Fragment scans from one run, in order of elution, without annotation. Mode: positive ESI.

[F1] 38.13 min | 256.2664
Ion m/z,rel_int
239.2715,1000
228.1343,309
224.2100,149
210.1511,596
200.2096,725
196.9415,77
183.2303,187
128.0622,322
125.0950,109
123.1219,70
116.1200,230
81.0990,162

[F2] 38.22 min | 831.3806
Ion m/z,rel_int
637.3480,107
581.2853,58
353.1912,38
311.2976,45
195.0381,1000
116.9692,305

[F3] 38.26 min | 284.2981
Ion m/z,rel_int
266.2997,1000
265.1983,190
248.2892,432
247.2954,266
228.2387,265
212.2672,32
200.2464,107
184.1586,57
172.1443,292
171.2234,56
158.1798,67
153.1372,46
150.1852,132
144.1427,98
135.1423,187
130.1176,58
116.1120,459
100.1027,138

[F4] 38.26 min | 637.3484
Ion m/z,rel_int
637.3491,1000
581.2895,833
525.2263,177
393.0912,24
353.1912,847
297.1284,92
241.0649,56
239.0857,20
229.1013,24
165.0329,113

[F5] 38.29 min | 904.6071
Ion m/z,rel_int
887.8170,519
887.1953,392
882.3979,136
862.0986,245
820.3640,146
793.3798,191
769.7949,136
732.8496,173
707.5651,181
621.4477,290
605.6465,503
604.9027,172
603.4426,287
555.4126,158
471.4204,255
400.2685,170
311.3287,1000
284.2895,295

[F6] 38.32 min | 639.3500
Ion m/z,rel_int
639.3565,1000
583.2925,900
582.2898,749
581.2864,70
527.2291,165
526.2256,203
525.2224,47
355.1976,415
354.1950,848
353.1916,599
299.1348,34
298.1317,98
297.1282,88
242.0688,54
241.0650,91
229.1012,32
166.0363,51
165.0331,217

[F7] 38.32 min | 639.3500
Ion m/z,rel_int
583.2604,451
582.3564,1000
581.4341,127
527.3391,22
526.3049,47
355.2043,20
354.2219,91
353.2106,63

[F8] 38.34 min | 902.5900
Ion m/z,rel_int
894.0238,97
885.7853,435
884.5878,147
872.1223,101
867.6433,185
857.8070,236
846.5402,126
818.6151,71
816.6598,67
784.4352,123
782.6187,151
768.3665,72
690.5620,161
689.4653,134
603.4688,1000
552.1736,61
443.3966,83
311.2521,324

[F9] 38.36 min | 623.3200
Ion m/z,rel_int
567.3127,694
566.3398,385
511.2531,292
510.2306,298
509.2534,61
454.1420,83
435.1962,255
434.1808,1000
433.1749,694
417.1725,319
378.1254,113
377.1287,97
352.1510,65
337.2080,63
336.2015,76
321.1072,58
280.1097,55
272.1798,70

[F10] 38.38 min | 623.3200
Ion m/z,rel_int
567.3191,846
566.3453,371
511.2538,297
510.2586,303
509.2171,69
454.1714,109
435.1777,236
434.1683,1000
433.2022,667
417.2038,358
378.1236,111
377.1210,97
352.2671,92
337.1682,72
336.2182,75
280.1192,59
279.1393,69
272.2318,72

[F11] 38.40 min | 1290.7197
Ion m/z,rel_int
1273.0112,101
1258.9008,35
1234.9989,55
1094.8262,52
1022.5232,37
937.9387,164
687.0387,95
686.2909,1000
685.3024,829
684.4493,160
669.8820,70
669.2759,402
653.2770,81
629.0840,89

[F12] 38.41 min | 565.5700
Ion m/z,rel_int
553.4555,63
509.1904,1000
453.1272,346
390.3617,52
377.0964,203
335.1797,294
324.9243,61
314.8719,55
284.2961,60
282.2834,73
279.1170,535
275.1187,55
271.2082,297
265.0492,54
227.2455,53
223.0539,386
215.1443,317
213.1660,65

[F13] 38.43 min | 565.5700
Ion m/z,rel_int
547.4990,21
510.2200,40
509.1855,1000
453.2295,69
377.1944,20
335.2179,139
284.2812,238
282.2508,384
279.2249,49
271.1566,103
265.2925,29
241.1298,33
215.1865,36

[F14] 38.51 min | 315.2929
Ion m/z,rel_int
282.1554,415
273.3012,577
267.2210,395
255.2793,391
254.7830,401
234.9943,384
228.1067,324
216.9524,398
187.1135,1000
184.7839,340
173.9814,309
158.9876,299
155.1896,399
119.9590,309
115.1024,312
109.8605,305
109.1014,477
109.0761,327

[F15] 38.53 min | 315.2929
Ion m/z,rel_int
286.2808,110
280.3431,106
272.2492,91
270.2152,100
267.3294,118
259.2419,786
257.2428,119
245.2393,212
241.2189,1000
227.0518,123
211.2207,132
209.0531,46
203.2243,173
201.2222,45
167.1138,256
138.1074,144
97.0323,122
95.1242,123

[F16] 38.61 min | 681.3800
Ion m/z,rel_int
673.1419,278
664.7203,80
663.8093,114
662.9989,132
646.0892,58
637.4973,327
625.4010,52
623.6560,85
622.4639,1000
621.5448,154
619.4974,85
587.6346,59
552.4868,81
524.7929,65
493.8636,53
425.3619,109
377.3979,56
195.0670,143

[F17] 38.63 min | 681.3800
Ion m/z,rel_int
673.0530,95
664.6567,73
663.3410,197
646.3162,59
637.5240,358
636.4379,103
627.1769,49
623.5392,53
622.3771,1000
621.5024,232
609.5967,104
594.8089,56
566.3667,63
426.0178,92
360.3404,54
355.8961,77
317.2631,92
195.0888,87

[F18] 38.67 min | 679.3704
Ion m/z,rel_int
670.0195,296
662.6882,1000
659.1342,936
647.3302,216
623.3794,494
617.6444,478
609.6270,277
594.8198,309
520.3877,82
472.2577,316
396.2061,196
393.2903,119
245.1639,161
196.9319,119

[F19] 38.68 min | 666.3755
Ion m/z,rel_int
621.3163,1000
565.2537,166
509.1901,374
453.1278,67
433.1584,47
335.1803,106
279.1173,83
271.2083,62
223.0543,36
215.1452,27

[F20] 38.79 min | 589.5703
Ion m/z,rel_int
572.4645,244
571.5381,653
554.4698,61
553.4630,117
543.5408,110
533.3245,128
525.5854,64
517.3954,80
515.3506,81
512.6817,125
484.3383,101
478.3645,73
475.3561,78
449.3057,99
413.3767,68
370.2374,97
306.2649,1000
243.0242,94

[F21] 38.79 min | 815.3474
Ion m/z,rel_int
311.2984,48
224.1433,22
195.0380,1000
184.0754,174
116.9692,295

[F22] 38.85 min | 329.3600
Ion m/z,rel_int
329.3640,378
268.2661,92
195.0379,228
184.2073,25
176.9912,87
174.9940,170
116.9690,23
98.9853,1000

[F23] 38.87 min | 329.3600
Ion m/z,rel_int
312.2071,37
311.1941,272
283.1723,22
273.2400,83
269.2358,24
253.8435,66
252.9002,1000
250.9527,518
245.1939,43
195.1278,27
177.0354,57
174.9412,111

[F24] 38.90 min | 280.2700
Ion m/z,rel_int
280.2664,1000
263.2397,532
245.2290,330
184.1714,35
179.1812,45
170.1557,32
165.1654,46
156.1399,33
151.1497,36
149.1340,44
142.1241,36
137.1339,36
135.1182,34
128.1083,45
123.1181,50
114.0925,42
109.1023,63
95.0865,56

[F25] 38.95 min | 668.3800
Ion m/z,rel_int
623.3232,1000
622.3201,126
567.2598,120
566.2593,35
511.1961,270
510.1941,179
509.1898,39
455.1336,44
454.1316,40
435.1623,28
434.1610,28
337.1865,37
336.1834,51
335.1810,37
280.1201,48
279.1174,40
272.2119,39
271.2072,26

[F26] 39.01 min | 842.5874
Ion m/z,rel_int
825.4963,558
824.4680,1000
806.8748,439
798.6439,408
779.7097,391
779.1062,384
758.2511,701
719.0458,514
703.1195,356
677.3853,397
651.4147,592
620.8311,655
613.6284,368
606.1108,359
599.7837,467
407.4675,369
311.3088,542
291.2888,339

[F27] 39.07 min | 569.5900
Ion m/z,rel_int
552.4546,1000
551.5084,93
513.2988,110
497.4164,23
357.3016,24
286.2648,411
285.2628,696
284.2384,397

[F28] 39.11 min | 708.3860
Ion m/z,rel_int
691.4211,22
690.5898,49
667.4297,340
663.4834,734
645.7013,27
622.3502,47
621.3678,1000
607.5623,36
425.4398,24
291.3592,52
184.1002,51

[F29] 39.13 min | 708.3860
Ion m/z,rel_int
690.6050,27
667.3594,216
663.5625,889
652.5161,24
623.3330,26
621.3987,1000
567.5463,22
292.3251,62
291.2675,20

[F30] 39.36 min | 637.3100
Ion m/z,rel_int
581.3297,33
581.2478,1000
525.1851,193
393.0909,65
353.1914,153

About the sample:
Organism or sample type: Mus musculus
Instrument: LTQ Orbitrap Velos
Study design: Lipidomics of mouse dendritic cells infected with wild-type West Nile virus (NY strain), compared with mock-inoculated and untreated cells. Cells were sampled over a time course from 0 to 24 hours with two biological replicates per condition.
Preparation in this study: Lipid extraction from about 2x10^5 dendritic cells; LC-MS in positive ion mode on an LTQ Orbitrap Velos.
Method: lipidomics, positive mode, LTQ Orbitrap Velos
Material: dendritic cells
Treatment: untreated
Time: 0 h
Study: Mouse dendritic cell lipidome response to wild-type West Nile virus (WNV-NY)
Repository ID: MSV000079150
